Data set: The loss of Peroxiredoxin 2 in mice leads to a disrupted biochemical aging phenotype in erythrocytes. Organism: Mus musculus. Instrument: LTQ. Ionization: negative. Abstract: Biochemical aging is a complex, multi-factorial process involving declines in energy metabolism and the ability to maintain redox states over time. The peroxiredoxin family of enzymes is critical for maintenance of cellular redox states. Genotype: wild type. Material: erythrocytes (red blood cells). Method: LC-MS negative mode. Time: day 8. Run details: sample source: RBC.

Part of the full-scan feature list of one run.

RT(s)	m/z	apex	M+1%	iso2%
43	277.2	2.2e4	-	-
43	690.7	2.1e4	-	-
43	678.7	2.1e4	43	-
43	616.8	2.0e4	-	-
43	375.9	1.8e4	-	-
43	767.7	1.8e4	-	-
43	569.8	1.7e4	-	-
43	507.6	1.7e4	-	-
43	329.9	1.7e4	-	-
43	540.6	1.7e4	-	-
43	689.4	1.7e4	-	-
43	407.7	1.6e4	-	-
43	718.3	1.6e4	-	-
43	515.8	1.5e4	-	-
43	434.7	1.4e4	-	-
43	168.2	1.4e4	-	-
43	644.3	1.4e4	-	-
43	598.6	1.3e4	-	-
43	285.9	1.2e5	13	13
43	411.0	6.7e4	-	-
43	307.8	4.9e4	-	-
43	229.9	4.3e4	-	-
43	372.0	3.5e4	-	-
43	285.0	3.1e4	-	-
43	183.2	1.9e4	-	-
43	485.6	1.6e4	-	-
43	593.9	1.6e4	-	-
43	413.2	1.5e4	-	-
43	600.9	1.5e4	-	-
43	557.8	1.5e4	-	-
43	683.6	1.4e4	-	-
43	754.6	1.3e4	-	-
44	369.8	5.3e4	24	-
44	455.9	2.4e4	-	-
44	471.7	1.4e4	-	-
44	107.0	1.3e5	9	-
46	154.1	2.0e4	-	-
46	306.1	4.5e5	12	6
46	355.1	3.9e4	-	-
46	328.1	3.4e4	21	-
